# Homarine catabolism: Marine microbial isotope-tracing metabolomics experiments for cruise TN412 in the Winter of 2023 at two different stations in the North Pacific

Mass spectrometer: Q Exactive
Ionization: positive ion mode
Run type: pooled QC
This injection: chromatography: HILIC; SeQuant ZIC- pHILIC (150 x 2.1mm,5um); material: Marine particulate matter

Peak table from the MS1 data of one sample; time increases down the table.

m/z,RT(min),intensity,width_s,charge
209.084,8.61,6.9e4,12,-
176.128,8.62,1.3e5,13,-
112.051,8.62,1.1e5,10,-
206.104,8.62,4.5e4,14,-
94.546,8.62,3.9e4,26,-
174.124,8.64,5.3e4,16,-
60.058,8.64,3.4e4,7,-
150.027,8.64,3.1e4,57,-
186.113,8.65,1.2e5,12,-
148.087,8.65,6.3e4,37,-
225.079,8.65,4.7e4,10,-
208.100,8.65,3.5e4,19,-
187.108,8.67,4.4e4,39,-
347.145,8.67,3.7e4,18,-
446.847,8.68,6.3e4,17,-
486.865,8.68,3.7e4,37,-
111.056,8.70,1.2e5,44,-
91.042,8.70,3.4e4,21,-
159.077,8.71,1.5e5,12,-
192.124,8.71,5.0e4,18,-
141.066,8.73,1.6e5,13,-
220.119,8.73,7.7e4,22,-
548.865,8.75,4.2e4,40,-
424.865,8.76,4.5e4,41,-
136.062,8.76,4.2e4,14,-
179.121,8.78,1.3e5,17,-
161.092,8.78,7.9e4,20,-
274.274,8.78,5.4e4,11,-
127.050,8.78,5.4e4,20,-
182.067,8.79,1.4e5,13,-
176.105,8.81,3.1e5,19,1
266.075,8.81,1.8e5,13,-
162.095,8.81,1.0e5,15,-
89.108,8.81,3.8e4,42,-
356.192,8.82,4.8e4,11,-
244.079,8.82,3.3e4,13,-
244.093,8.84,2.3e5,14,1
180.118,8.84,1.2e5,18,-
139.050,8.84,5.4e4,5,-
123.021,8.84,3.7e4,17,-
178.118,8.85,1.3e5,18,-
159.085,8.85,9.6e4,18,-
179.115,8.85,9.4e4,16,-
137.082,8.87,2.9e5,13,-
86.061,8.87,2.6e5,5,1
102.067,8.87,2.2e5,4,-
108.056,8.87,1.1e5,4,-
156.077,8.87,1.0e5,4,-
169.109,8.87,7.3e4,5,-
116.082,8.87,6.0e4,5,-
115.087,8.87,5.8e4,4,-
205.109,8.87,5.5e4,6,-
131.082,8.87,5.3e4,9,-
166.975,8.87,5.1e4,37,-
168.077,8.87,4.3e4,4,-
184.108,8.87,4.3e4,6,-
187.098,8.87,4.2e4,9,-
142.098,8.87,4.1e4,21,-
141.114,8.87,3.5e4,52,-
310.311,8.87,3.3e4,31,-
185.092,8.88,2.8e5,15,-
213.124,8.88,4.7e4,21,-
84.064,8.88,4.0e4,18,-
340.348,8.88,3.3e4,24,-
252.928,8.90,3.2e4,51,-
94.046,8.91,2.0e5,58,-
228.196,8.91,9.3e4,253,-
252.025,8.91,4.6e4,17,-
570.847,8.91,3.7e4,7,-
170.118,8.93,1.9e5,13,-
174.113,8.93,1.6e5,21,-
127.073,8.93,9.9e4,65,-
221.084,8.93,8.2e4,12,-
362.023,8.93,5.9e4,42,-
159.065,8.93,3.9e4,14,-
60.058,8.93,3.5e4,7,-
163.110,8.95,8.8e4,14,-
113.000,8.95,8.2e4,17,-
163.075,8.96,4.3e4,32,-
114.128,8.96,3.6e4,60,-
208.119,8.98,3.1e5,8,-
175.098,8.98,3.1e5,5,-
139.098,8.98,3.0e5,6,-
164.093,8.98,3.0e5,5,-
113.071,8.98,2.9e5,4,-
166.098,8.98,2.9e5,4,-
85.077,8.98,2.9e5,5,-
202.109,8.98,2.8e5,5,-
109.076,8.98,2.8e5,4,-
202.922,8.98,2.8e5,4,-
220.119,8.98,2.8e5,7,-
340.882,8.98,2.8e5,16,-
138.066,8.98,2.7e5,4,-
165.077,8.98,2.5e5,7,-
114.067,8.98,2.4e5,5,-
156.077,8.98,2.4e5,4,-
170.092,8.98,2.4e5,6,-
177.114,8.98,2.3e5,4,-
117.066,8.98,2.2e5,4,-
176.093,8.98,2.2e5,4,-
153.077,8.98,2.1e5,5,-
191.093,8.98,2.0e5,8,-
127.087,8.98,2.0e5,5,-
358.880,8.98,2.0e5,4,-
128.082,8.98,2.0e5,4,-
108.056,8.98,2.0e5,4,-
134.071,8.98,1.9e5,6,-
161.082,8.98,1.8e5,5,-
162.929,8.98,1.8e5,4,-
216.124,8.98,1.8e5,6,-
96.056,8.98,1.8e5,6,-
146.092,8.98,1.7e5,4,-
189.114,8.98,1.6e5,6,-
195.088,8.98,1.6e5,4,-
100.051,8.98,1.6e5,5,-
218.104,8.98,1.5e5,5,-
164.082,8.98,1.5e5,6,-
173.082,8.98,1.5e5,6,-
113.110,8.98,1.4e5,47,-
182.093,8.98,1.3e5,5,-
105.074,8.98,1.3e5,130,-
123.056,8.98,1.3e5,4,-
268.894,8.98,1.3e5,9,-
135.067,8.98,1.3e5,4,-
111.067,8.98,1.2e5,5,-
231.135,8.98,1.2e5,9,-
206.139,8.98,1.1e5,12,-
380.875,8.98,1.1e5,13,-
236.114,8.98,1.1e5,4,-
129.102,8.98,9.8e4,6,-
107.061,8.98,9.5e4,6,-
142.061,8.98,8.6e4,6,-
464.845,8.98,8.1e4,17,-
129.957,8.98,7.8e4,8,-
217.108,8.98,7.6e4,9,-
402.882,8.98,7.2e4,18,-
245.150,8.98,6.8e4,7,-
464.883,8.98,6.7e4,16,-
145.097,8.98,6.6e4,12,-
257.152,8.98,5.6e4,10,-
308.886,8.98,5.5e4,18,-
398.873,8.98,5.5e4,10,-
228.124,8.98,5.5e4,13,-
380.901,8.98,5.2e4,50,-
208.939,8.98,5.2e4,10,-
374.858,8.98,4.9e4,5,-
85.040,8.98,4.9e4,7,-
84.012,8.98,4.5e4,6,-
105.045,8.98,4.5e4,53,-
252.916,8.98,4.4e4,7,-
144.928,8.98,4.1e4,47,-
552.811,8.98,3.9e4,8,-
109.102,8.98,3.9e4,10,-
93.045,8.98,3.6e4,25,-
199.181,8.98,3.4e4,42,-
125.108,8.99,7.0e4,70,-
341.104,8.99,5.1e4,68,-
228.934,8.99,5.0e4,23,-
144.102,9.01,2.3e5,14,-
95.050,9.01,9.3e4,72,-
258.131,9.01,6.7e4,15,-
164.117,9.01,6.1e4,13,-
530.816,9.01,5.0e4,16,-
198.113,9.01,4.1e4,21,-
121.040,9.01,4.1e4,6,-
259.148,9.01,3.8e4,18,-
153.054,9.02,2.2e5,12,-
215.065,9.02,7.9e4,14,-
135.030,9.02,6.0e4,14,-
197.115,9.02,5.2e4,11,-
313.143,9.02,4.1e4,93,-
175.036,9.04,1.5e5,15,-
111.040,9.05,4.3e4,12,-
122.081,9.05,3.2e4,8,-
325.088,9.07,9.6e4,8,-
260.113,9.07,8.4e4,15,-
228.080,9.07,3.8e4,10,-
632.848,9.07,3.5e4,40,-
83.015,9.07,3.2e4,13,-
219.048,9.07,3.1e4,19,-
168.069,9.08,2.6e5,12,-
190.013,9.08,1.6e5,13,-
113.110,9.08,1.4e5,67,-
237.146,9.08,1.3e5,14,-
198.080,9.08,1.1e5,13,-
196.021,9.08,4.8e4,11,-
218.003,9.08,3.1e4,10,-
190.051,9.10,3.6e4,8,-
102.067,9.11,1.3e5,5,-
112.051,9.11,6.6e4,7,-
131.082,9.11,5.2e4,8,-
122.032,9.11,4.4e4,11,-
338.056,9.13,4.7e4,9,-
112.421,9.13,3.6e4,7,-
405.200,9.13,3.6e4,14,-
115.076,9.13,3.2e4,6,-
189.124,9.14,7.7e4,15,-
109.102,9.14,3.9e4,54,-
201.196,9.16,4.5e4,27,-
193.134,9.16,4.4e4,11,-
153.139,9.16,3.2e4,13,-
399.109,9.16,3.1e4,11,-
147.048,9.17,3.0e5,11,1
172.116,9.17,2.1e5,208,-
127.074,9.17,8.0e4,6,-
368.067,9.17,4.5e4,11,-
322.188,9.17,4.4e4,12,-
95.019,9.17,3.3e4,15,-
222.113,9.19,3.8e4,30,-
126.092,9.19,3.6e4,23,-
354.099,9.21,3.4e4,26,-
166.086,9.22,1.7e5,13,-
336.826,9.22,4.6e4,8,-
272.852,9.22,4.4e4,5,-
338.824,9.22,3.9e4,7,-
250.858,9.24,3.9e4,5,-
230.862,9.24,3.6e4,7,-
232.860,9.24,3.5e4,8,-
270.854,9.25,3.6e4,6,-
272.134,9.27,7.5e4,15,-
171.077,9.27,4.7e4,11,-
166.888,9.27,3.8e4,8,-
175.098,9.28,3.2e5,4,-
127.087,9.28,3.1e5,4,-
114.067,9.28,3.1e5,4,-
208.120,9.28,3.1e5,4,-
145.097,9.28,3.0e5,5,-
126.103,9.28,2.9e5,4,-
165.114,9.28,2.8e5,4,-
146.093,9.28,2.8e5,4,-
146.076,9.28,2.8e5,5,-
165.077,9.28,2.7e5,8,-
168.113,9.28,2.5e5,5,-
220.119,9.28,2.4e5,4,-
153.077,9.28,2.4e5,4,-
202.109,9.28,2.4e5,4,-
111.056,9.28,2.4e5,4,-
138.103,9.28,2.3e5,11,-
148.087,9.28,2.3e5,5,-
176.093,9.28,2.2e5,4,-
103.087,9.28,2.2e5,4,-
206.104,9.28,2.2e5,4,-
109.076,9.28,2.1e5,4,-
217.120,9.28,2.1e5,5,-
87.056,9.28,2.0e5,4,-
108.056,9.28,2.0e5,4,-
142.061,9.28,1.9e5,4,-
161.082,9.28,1.8e5,4,-
191.093,9.28,1.8e5,4,-
164.082,9.28,1.8e5,6,-
188.093,9.28,1.6e5,9,-
144.077,9.28,1.6e5,5,-
139.087,9.28,1.6e5,5,-
195.088,9.28,1.6e5,4,-
184.108,9.28,1.6e5,6,-
124.051,9.28,1.6e5,8,-
192.124,9.28,1.6e5,5,-
129.066,9.28,1.5e5,4,-
178.098,9.28,1.5e5,7,-
111.067,9.28,1.5e5,4,-
222.135,9.28,1.4e5,4,-
216.125,9.28,1.4e5,11,-
134.071,9.28,1.4e5,4,-
141.066,9.28,1.3e5,6,-
173.082,9.28,1.3e5,4,-
187.098,9.28,1.2e5,4,-
100.040,9.28,1.2e5,4,-
82.538,9.28,1.2e5,8,-
96.056,9.28,1.2e5,5,-
221.115,9.28,1.2e5,5,-
236.114,9.28,1.1e5,5,-
135.067,9.28,1.0e5,5,-
76.076,9.28,1.0e5,4,-
233.114,9.28,1.0e5,4,-
219.135,9.28,1.0e5,4,-
123.056,9.28,9.8e4,7,-
231.135,9.28,9.6e4,9,-
129.103,9.28,9.6e4,4,-
137.984,9.28,9.5e4,5,-
219.124,9.28,8.3e4,9,-
215.103,9.28,8.1e4,6,-
204.088,9.28,7.9e4,6,-
203.104,9.28,7.4e4,4,-
127.050,9.28,7.4e4,6,-
91.051,9.28,7.2e4,6,-
166.073,9.28,6.6e4,16,-
103.051,9.28,6.4e4,3,-
162.077,9.28,6.2e4,13,-
120.056,9.28,6.2e4,16,-
114.055,9.28,6.0e4,6,-
186.124,9.28,5.8e4,6,-
88.051,9.28,5.6e4,28,-
245.150,9.28,4.8e4,13,-
107.061,9.28,4.7e4,19,-
90.526,9.28,4.4e4,15,-
82.066,9.28,4.1e4,7,-
60.056,9.28,4.0e4,28,-
187.108,9.28,4.0e4,4,-
230.140,9.28,3.3e4,12,-
140.038,9.31,4.9e4,26,-
112.062,9.31,4.0e4,23,-
139.050,9.33,1.0e5,5,-
313.997,9.33,4.5e4,27,-
191.074,9.33,4.1e4,9,-
242.223,9.33,3.2e4,7,-
327.754,9.33,3.1e4,18,-
228.134,9.34,3.5e4,11,-
128.082,9.36,3.1e5,4,-
145.097,9.36,2.9e5,6,-
127.087,9.36,2.9e5,5,-
139.098,9.36,2.9e5,5,-
179.093,9.36,2.9e5,3,-
111.092,9.36,2.8e5,4,-
152.082,9.36,2.7e5,5,-
166.098,9.36,2.6e5,4,-
170.093,9.36,2.5e5,4,-
149.082,9.36,2.4e5,3,-
163.098,9.36,2.4e5,3,-
114.067,9.36,2.4e5,4,-
193.109,9.36,2.3e5,5,-
103.087,9.36,2.3e5,4,-
138.066,9.36,2.2e5,4,-
165.114,9.36,2.2e5,4,-
100.051,9.36,2.1e5,5,-
208.120,9.36,2.1e5,5,-
156.077,9.36,2.0e5,3,-
87.056,9.36,1.9e5,4,-
178.109,9.36,1.7e5,4,-
146.076,9.36,1.7e5,4,-
64.017,9.36,1.5e5,53,-
175.098,9.36,1.5e5,4,-
184.108,9.36,1.5e5,5,-
202.109,9.36,1.5e5,3,-
195.124,9.36,1.4e5,11,-
109.076,9.36,1.4e5,4,-
206.104,9.36,1.3e5,5,-
176.093,9.36,1.3e5,4,-
148.087,9.36,1.3e5,4,-
144.077,9.36,1.3e5,5,-
129.066,9.36,1.2e5,4,-
108.056,9.36,1.2e5,4,-
142.061,9.36,1.1e5,8,-
139.087,9.36,1.1e5,4,-
141.066,9.36,1.0e5,4,-
69.045,9.36,9.3e4,5,-
185.103,9.36,8.8e4,6,-
161.082,9.36,8.5e4,5,-
95.044,9.36,8.0e4,8,-
168.077,9.36,7.8e4,10,-
234.135,9.36,7.7e4,4,-
173.082,9.36,7.4e4,9,-
94.546,9.36,6.8e4,6,-
72.045,9.36,6.3e4,5,-
124.004,9.36,5.3e4,3,-
111.040,9.36,5.3e4,21,-
226.119,9.36,5.1e4,15,-
228.124,9.36,5.1e4,10,-
168.066,9.36,5.0e4,15,-
229.120,9.36,5.0e4,6,-
180.045,9.36,4.5e4,53,-
252.145,9.36,4.1e4,13,-
68.050,9.36,3.3e4,13,-
170.129,9.36,3.2e4,11,-
130.086,9.37,1.6e5,13,-
332.710,9.37,8.5e4,25,-
98.985,9.37,8.3e4,10,-
155.011,9.37,6.6e4,9,-
335.986,9.37,4.2e4,22,-
392.288,9.37,3.9e4,27,-
167.922,9.39,6.0e4,23,-
172.097,9.39,3.7e4,5,-
210.145,9.40,1.7e5,14,-
230.802,9.40,4.1e4,23,-
186.954,9.42,7.2e4,22,-
174.113,9.43,8.1e4,17,-
127.074,9.43,6.0e4,6,-
116.985,9.43,3.3e4,10,-
198.124,9.45,1.8e5,13,-
163.098,9.45,1.6e5,5,-
149.082,9.45,1.5e5,5,-
179.093,9.45,1.4e5,5,-
102.067,9.45,1.4e5,4,-
154.098,9.45,1.3e5,5,-
99.067,9.45,1.1e5,5,-
217.120,9.45,8.5e4,4,-
184.956,9.45,7.8e4,17,-
228.804,9.45,7.2e4,24,-
150.103,9.45,7.1e4,3,-
191.093,9.45,6.8e4,5,-
112.051,9.45,5.9e4,5,-
154.134,9.45,5.6e4,14,-
192.088,9.45,5.2e4,5,-
150.066,9.45,4.2e4,7,-
200.981,9.46,2.3e5,9,-
209.142,9.46,6.1e4,11,-
107.071,9.46,4.1e4,33,-
325.756,9.46,3.4e4,18,-
215.089,9.46,3.4e4,7,-
134.081,9.48,1.1e5,14,-
227.980,9.48,9.5e4,21,-
